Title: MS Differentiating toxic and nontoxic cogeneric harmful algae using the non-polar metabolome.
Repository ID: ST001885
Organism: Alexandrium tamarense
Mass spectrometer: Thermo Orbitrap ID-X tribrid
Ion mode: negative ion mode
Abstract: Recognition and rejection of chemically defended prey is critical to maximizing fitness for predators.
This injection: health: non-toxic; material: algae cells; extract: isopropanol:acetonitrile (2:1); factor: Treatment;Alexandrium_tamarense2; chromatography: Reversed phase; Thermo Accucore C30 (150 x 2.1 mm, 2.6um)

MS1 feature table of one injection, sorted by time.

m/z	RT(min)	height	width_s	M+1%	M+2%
439.159	0.84	1.6e5	6	-	-
547.233	0.84	1.6e5	5	-	-
423.128	0.84	1.6e5	3	-	-
581.221	0.84	1.4e5	4	-	-
543.207	0.85	5.0e5	7	37	-
479.206	0.85	4.0e5	7	-	-
483.186	0.85	3.8e5	7	-	-
497.335	0.85	3.8e5	8	-	-
397.187	0.85	3.7e5	10	-	-
515.176	0.85	3.4e5	5	-	-
501.160	0.85	3.4e5	7	-	-
599.232	0.85	3.1e5	8	-	-
315.145	0.85	3.1e5	9	-	-
569.221	0.85	3.0e5	7	-	-
243.124	0.85	3.0e5	7	-	-
173.435	0.85	2.6e5	10	-	-
275.824	0.85	2.6e5	5	-	-
441.175	0.85	2.4e5	9	-	-
301.129	0.85	2.3e5	8	-	-
497.201	0.85	2.3e5	7	-	-
339.145	0.85	2.2e5	9	-	-
585.216	0.85	2.2e5	7	-	-
355.140	0.85	2.1e5	7	-	-
158.846	0.85	2.1e5	3	-	-
545.223	0.85	2.1e5	9	-	-
533.217	0.85	2.0e5	7	-	-
559.200	0.85	2.0e5	4	-	-
533.261	0.85	2.0e5	8	-	-
395.184	0.85	1.9e5	8	-	-
429.177	0.85	1.9e5	8	-	-
599.269	0.85	1.8e5	5	-	-
431.185	0.85	1.8e5	8	-	-
481.185	0.85	1.8e5	5	-	-
573.253	0.85	1.7e5	4	-	-
495.149	0.85	1.7e5	5	-	-
537.197	0.85	1.7e5	3	-	-
577.242	0.85	1.7e5	4	-	-
215.093	0.85	1.6e5	8	-	-
329.124	0.85	1.6e5	4	-	-
461.159	0.85	1.6e5	6	-	-
549.212	0.85	1.5e5	6	-	-
503.206	0.85	1.5e5	11	-	-
269.104	0.85	1.4e5	6	-	-
265.109	0.85	1.4e5	3	-	-
517.190	0.85	1.3e5	4	-	-
483.149	0.86	6.2e5	7	-	-
449.195	0.86	5.1e5	8	-	-
457.170	0.86	4.9e5	8	-	-
525.197	0.86	4.3e5	7	-	-
385.187	0.86	4.1e5	10	-	-
387.202	0.86	3.9e5	10	-	-
487.181	0.86	3.6e5	4	-	-
431.193	0.86	3.4e5	9	-	-
511.181	0.86	3.4e5	6	-	-
481.170	0.86	3.3e5	6	-	-
555.205	0.86	2.9e5	8	-	-
437.195	0.86	2.7e5	9	-	-
239.761	0.86	2.7e5	6	-	-
427.198	0.86	2.5e5	9	-	-
377.173	0.86	2.5e5	7	-	-
273.828	0.86	2.4e5	6	-	-
571.237	0.86	2.4e5	8	-	-
227.129	0.86	2.3e5	8	-	-
507.201	0.86	2.3e5	7	-	-
500.184	0.86	2.3e5	6	-	-
359.150	0.86	2.2e5	7	-	-
267.124	0.86	2.1e5	8	-	-
431.148	0.86	1.8e5	9	-	-
583.201	0.86	1.8e5	5	-	-
395.171	0.86	1.7e5	7	-	-
587.232	0.86	1.6e5	6	-	-
289.130	0.86	1.6e5	8	-	-
503.176	0.86	1.5e5	4	-	-
241.758	0.86	1.5e5	6	-	-
525.160	0.86	1.5e5	4	-	-
431.171	0.86	1.5e5	8	-	-
447.216	0.86	1.4e5	3	-	-
627.263	0.86	1.4e5	5	-	-
155.865	0.87	7.8e5	7	-	-
541.228	0.87	3.8e5	6	-	-
357.155	0.87	3.3e5	8	-	-
507.238	0.87	3.2e5	7	-	-
433.200	0.87	3.1e5	8	-	-
297.171	0.87	3.1e5	12	-	-
529.228	0.87	3.0e5	8	-	-
521.217	0.87	2.7e5	7	-	-
243.756	0.87	2.5e5	5	-	-
383.171	0.87	2.4e5	9	-	-
601.248	0.87	2.3e5	6	-	-
303.109	0.87	2.2e5	9	-	-
803.436	0.87	2.2e5	9	-	-
365.160	0.87	2.1e5	8	-	-
520.350	0.87	2.0e5	6	-	-
527.251	0.87	1.9e5	12	-	-
369.155	0.87	1.9e5	10	-	-
475.211	0.87	1.9e5	7	-	-
505.186	0.87	1.7e5	7	-	-
709.453	0.87	1.6e5	7	-	-
563.262	0.87	1.6e5	8	-	-
495.238	0.87	1.6e5	5	-	-
611.232	0.87	1.5e5	3	-	-
549.249	0.87	1.5e5	6	-	-
463.211	0.88	3.4e5	9	-	-
585.253	0.88	2.6e5	8	-	-
545.262	0.88	2.2e5	10	-	-
569.259	0.88	2.0e5	8	-	-
323.150	0.88	1.9e5	7	-	-
825.501	0.88	1.8e5	10	-	-
475.175	0.88	1.8e5	6	-	-
157.862	0.88	1.8e5	6	-	-
567.205	0.88	1.7e5	7	-	-
601.286	0.88	1.6e5	11	-	-
187.098	0.88	1.6e5	8	-	-
575.307	0.88	1.5e5	14	-	-
293.141	0.88	1.4e5	14	-	-
153.868	0.89	8.8e5	7	-	-
509.165	0.89	4.8e5	6	-	-
357.192	0.89	4.7e5	11	-	-
371.171	0.89	4.5e5	8	-	-
373.187	0.89	3.6e5	9	-	-
387.166	0.89	3.2e5	8	-	-
445.208	0.89	3.2e5	9	-	-
343.139	0.89	3.1e5	9	-	-
499.217	0.89	2.9e5	7	-	-
389.182	0.89	2.8e5	9	-	-
515.212	0.89	2.7e5	6	-	-
413.182	0.89	2.7e5	11	-	-
475.219	0.89	2.6e5	9	-	-
539.212	0.89	2.3e5	7	-	-
511.217	0.89	2.2e5	7	-	-
529.267	0.89	2.2e5	14	-	-
483.224	0.89	2.1e5	9	-	-
241.108	0.89	2.0e5	9	-	-
519.238	0.89	2.0e5	5	-	-
255.124	0.89	1.8e5	8	-	-
299.114	0.89	1.6e5	8	-	-
561.291	0.89	1.4e5	12	-	-
561.247	0.89	1.4e5	8	-	-
575.270	0.89	1.4e5	7	-	-
401.218	0.90	4.7e5	11	-	-
343.176	0.90	4.7e5	8	-	-
467.154	0.90	4.4e5	7	-	-
443.229	0.90	4.4e5	12	-	-
661.338	0.90	4.0e5	13	45	-
643.398	0.90	3.7e5	6	-	-
313.166	0.90	3.5e5	9	-	-
355.176	0.90	3.3e5	9	-	-
431.229	0.90	3.2e5	9	-	-
654.430	0.90	3.2e5	7	-	-
385.166	0.90	3.2e5	9	-	-
457.208	0.90	3.1e5	10	-	-
215.129	0.90	3.1e5	6	-	-
369.192	0.90	3.0e5	10	-	-
421.200	0.90	2.9e5	8	-	-
311.150	0.90	2.8e5	9	-	-
201.113	0.90	2.7e5	9	-	-
285.135	0.90	2.4e5	8	-	-
531.282	0.90	2.3e5	9	-	-
271.156	0.90	2.3e5	8	-	-
453.213	0.90	2.2e5	9	-	-
613.247	0.90	2.2e5	7	-	-
425.182	0.90	2.1e5	8	-	-
477.227	0.90	2.1e5	9	-	-
399.166	0.90	2.1e5	7	-	-
195.103	0.90	2.0e5	6	-	-
489.235	0.90	2.0e5	11	-	-
419.184	0.90	2.0e5	8	-	-
751.339	0.90	1.9e5	8	-	-
271.167	0.90	1.9e5	8	-	-
419.192	0.90	1.9e5	8	-	-
535.233	0.90	1.8e5	8	-	-
361.150	0.90	1.8e5	8	-	-
733.329	0.90	1.6e5	8	-	-
253.145	0.90	1.6e5	7	-	-
451.234	0.90	1.5e5	15	-	-
275.114	0.90	1.5e5	3	-	-
229.108	0.90	1.5e5	7	-	-
489.227	0.90	1.5e5	14	-	-
409.187	0.90	1.4e5	6	-	-
415.198	0.90	4.5e5	8	-	-
241.145	0.90	4.1e5	6	-	-
299.150	0.90	4.0e5	8	-	-
242.177	0.90	3.8e5	6	-	-
455.229	0.90	2.9e5	10	-	-
517.267	0.90	2.8e5	10	-	-
471.224	0.90	2.7e5	11	-	-
301.166	0.90	2.4e5	12	-	-
345.191	0.90	2.2e5	8	-	-
269.140	0.90	2.1e5	10	-	-
395.208	0.90	2.1e5	7	-	-
559.275	0.90	2.1e5	12	-	-
555.242	0.90	1.9e5	7	-	-
447.224	0.90	1.9e5	9	-	-
375.202	0.90	1.8e5	7	-	-
557.259	0.90	1.8e5	9	-	-
491.243	0.90	1.7e5	9	-	-
213.113	0.90	1.7e5	5	-	-
415.161	0.90	1.6e5	3	-	-
725.354	0.90	1.5e5	9	-	-
199.098	0.90	1.4e5	8	-	-
379.176	0.90	1.4e5	4	-	-
481.245	0.90	1.3e5	7	-	-
347.171	0.90	1.3e5	4	-	-
239.129	0.90	1.3e5	8	-	-
449.232	0.90	1.3e5	9	-	-
311.187	0.91	6.8e5	10	23	-
429.213	0.91	4.4e5	8	-	-
207.837	0.91	4.3e5	8	-	-
413.218	0.91	4.0e5	13	30	-
457.245	0.91	4.0e5	12	-	-
473.240	0.91	4.0e5	10	-	-
399.202	0.91	4.0e5	10	-	-
417.213	0.91	3.6e5	8	-	-
329.160	0.91	3.5e5	10	-	-
327.181	0.91	3.5e5	8	-	-
707.344	0.91	3.3e5	13	-	-
165.837	0.91	3.3e5	8	-	-
163.840	0.91	3.2e5	6	-	-
325.166	0.91	3.1e5	9	-	-
485.240	0.91	3.1e5	13	-	-
511.256	0.91	3.0e5	12	-	-
331.176	0.91	2.9e5	9	-	-
501.235	0.91	2.8e5	9	-	-
373.150	0.91	2.6e5	8	-	-
483.261	0.91	2.5e5	13	-	-
608.262	0.91	2.4e5	7	-	-
467.229	0.91	2.3e5	11	-	-
587.270	0.91	2.2e5	12	-	-
339.181	0.91	2.1e5	12	-	-
513.234	0.91	2.1e5	10	-	-
587.307	0.91	2.0e5	11	-	-
464.119	0.91	1.8e5	4	-	-
433.208	0.91	1.8e5	4	-	-
651.411	0.91	1.8e5	4	-	-
603.302	0.91	1.7e5	8	-	-
615.302	0.91	1.7e5	13	-	-
281.140	0.91	1.5e5	6	-	-
475.256	0.91	1.5e5	14	-	-
449.150	0.92	7.6e5	7	23	-
174.956	0.92	7.2e5	22	-	-
653.427	0.92	7.0e5	9	-	-
459.224	0.92	5.2e5	8	-	-
371.207	0.92	4.9e5	10	-	-
445.245	0.92	4.8e5	17	-	-
487.256	0.92	3.9e5	11	-	-
415.234	0.92	3.9e5	11	-	-
285.171	0.92	3.5e5	10	-	-
315.181	0.92	3.4e5	9	-	-
515.251	0.92	3.4e5	9	-	-
288.937	0.92	3.4e5	13	-	-
229.145	0.92	3.3e5	8	-	-
283.155	0.92	3.1e5	10	-	-
441.213	0.92	3.1e5	10	-	-
1010.708	0.92	2.7e5	4	-	-
589.286	0.92	2.7e5	13	-	-
461.240	0.92	2.6e5	10	-	-
497.222	0.92	2.4e5	8	-	-
689.177	0.92	2.3e5	4	-	-
505.222	0.92	2.1e5	10	-	-
493.245	0.92	2.0e5	10	-	-
287.187	0.92	2.0e5	14	-	-
1522.999	0.92	2.0e5	6	77	-
423.203	0.92	1.9e5	8	-	-
437.218	0.92	1.8e5	6	-	-
709.359	0.92	1.6e5	3	-	-
389.218	0.92	1.6e5	9	-	-
417.249	0.92	1.6e5	10	-	-
583.275	0.92	1.4e5	6	-	-
341.197	0.93	5.3e5	14	-	-
485.276	0.93	3.9e5	18	-	-
471.261	0.93	3.8e5	17	37	-
435.216	0.93	2.8e5	10	-	-
606.264	0.93	2.6e5	4	-	-
399.166	0.93	2.2e5	6	-	-
497.240	0.93	2.1e5	13	-	-
359.207	0.93	2.0e5	10	-	-
381.192	0.93	1.9e5	12	-	-
735.345	0.93	1.7e5	7	-	-
613.322	0.93	1.3e5	17	-	-
385.223	0.94	8.1e5	9	-	-
299.187	0.94	7.9e5	7	22	-
255.161	0.94	4.8e5	8	-	-
397.223	0.94	3.7e5	13	-	-
383.207	0.94	3.6e5	12	-	-
411.203	0.94	3.3e5	11	-	-
499.256	0.94	3.1e5	12	-	-
501.271	0.94	3.0e5	13	-	-
309.135	0.94	2.9e5	11	-	-
459.260	0.94	2.9e5	12	-	-
513.272	0.94	2.8e5	10	-	-
323.186	0.94	2.8e5	9	-	-
381.228	0.94	2.7e5	17	-	-
545.298	0.94	2.6e5	12	-	-
383.153	0.94	2.6e5	7	-	-
845.464	0.94	2.4e5	4	63	-
601.323	0.94	2.3e5	12	-	-
585.328	0.94	2.1e5	26	-	-
329.197	0.94	2.0e5	12	-	-
555.280	0.94	1.7e5	9	-	-
525.272	0.94	1.6e5	11	-	-
539.287	0.94	1.5e5	9	-	-
615.338	0.94	1.4e5	18	-	-
1069.700	0.94	1.4e5	3	-	-
221.082	0.95	6.8e5	6	-	-
350.126	0.95	4.2e5	7	-	-
688.326	0.95	3.6e5	2	-	-
527.287	0.95	2.7e5	12	-	-
529.303	0.95	2.5e5	16	-	-
473.276	0.95	2.4e5	13	-	-
503.287	0.95	2.2e5	13	-	-
585.291	0.95	2.2e5	10	-	-
367.212	0.95	2.1e5	15	-	-
353.197	0.95	2.1e5	13	-	-
571.312	0.95	2.0e5	14	-	-
541.267	0.95	1.9e5	13	-	-
1116.709	0.95	1.9e5	4	-	-
566.318	0.95	1.8e5	7	-	-
385.169	0.95	1.8e5	3	-	-
708.347	0.95	1.8e5	13	-	-
747.469	0.95	1.7e5	10	-	-
569.296	0.95	1.6e5	18	-	-
627.338	0.95	1.5e5	12	-	-
657.349	0.95	1.4e5	9	-	-
428.237	0.95	1.4e5	18	-	-
269.176	0.96	6.0e5	9	19	-
313.202	0.96	5.9e5	12	-	-
387.185	0.96	5.3e5	4	-	-
573.291	0.96	4.8e5	9	-	-
455.265	0.96	3.8e5	15	-	-
571.275	0.96	3.6e5	10	-	-
423.185	0.96	3.5e5	8	-	-
269.122	0.96	3.4e5	5	-	-
543.282	0.96	3.3e5	12	-	-
159.975	0.96	3.0e5	27	-	-
495.261	0.96	2.9e5	10	-	-
469.245	0.96	2.8e5	15	-	-
687.180	0.96	2.4e5	7	-	-
487.292	0.96	2.1e5	25	-	-
489.271	0.96	1.9e5	12	-	-
599.343	0.96	1.5e5	29	-	-
400.242	0.96	1.4e5	13	-	-
465.250	0.96	1.4e5	8	-	-
325.202	0.97	7.8e5	10	25	-
339.217	0.97	7.1e5	12	21	-
441.250	0.97	3.9e5	13	-	-
695.465	0.97	2.6e5	12	-	-
395.244	0.97	2.5e5	20	-	-
515.287	0.97	2.5e5	13	-	-
796.468	0.97	1.9e5	4	53	-
914.531	0.97	1.8e5	4	-	-
337.202	0.97	1.8e5	8	-	-
583.312	0.97	1.6e5	16	-	-
631.333	0.97	1.6e5	12	-	-
459.162	0.97	1.6e5	6	-	-
411.185	0.97	1.5e5	8	-	-
672.269	0.98	5.2e5	6	-	-
343.212	0.98	4.0e5	12	-	-
443.265	0.98	3.3e5	18	30	-
235.134	0.98	2.1e5	6	-	-
309.171	0.98	2.0e5	14	-	-
419.130	0.98	2.0e5	9	-	-
767.459	0.98	2.0e5	9	-	-
213.150	0.98	1.8e5	8	-	-
249.153	0.98	1.6e5	5	-	-
597.328	0.98	1.4e5	6	-	-
748.428	0.98	1.3e5	4	-	-
683.429	0.99	8.3e5	13	-	-
399.239	0.99	4.6e5	16	-	-
373.223	0.99	3.5e5	10	-	-
425.218	0.99	2.9e5	20	-	-
497.276	0.99	2.6e5	15	-	-
467.266	0.99	2.0e5	17	-	-
415.307	0.99	1.8e5	7	-	-
659.322	0.99	1.8e5	10	-	-
431.265	0.99	1.7e5	12	-	-
286.211	0.99	1.6e5	9	-	-
964.546	0.99	1.3e5	6	-	-
589.334	1.00	7.5e5	6	29	-
355.212	1.00	5.0e5	13	29	-
564.321	1.00	3.8e5	8	-	-
1093.762	1.00	3.8e5	5	56	-
557.296	1.00	2.6e5	14	-	-
632.365	1.00	2.3e5	6	-	-
776.499	1.00	2.3e5	4	-	-
543.319	1.00	2.0e5	30	-	-
559.312	1.00	1.9e5	13	-	-
723.400	1.00	1.8e5	6	-	-
644.274	1.00	1.6e5	4	-	-
213.056	1.01	4.7e5	7	-	-
357.228	1.01	4.5e5	14	-	-
439.234	1.01	2.5e5	16	-	-
541.303	1.01	2.2e5	27	-	-
651.203	1.01	1.9e5	7	-	-
457.281	1.02	6.2e5	12	-	-
684.327	1.02	4.3e5	6	31	-
243.161	1.02	4.2e5	10	-	-
371.244	1.02	3.6e5	17	-	-
281.176	1.02	3.1e5	10	-	-
499.292	1.02	3.1e5	24	36	-
301.202	1.02	2.9e5	10	-	-
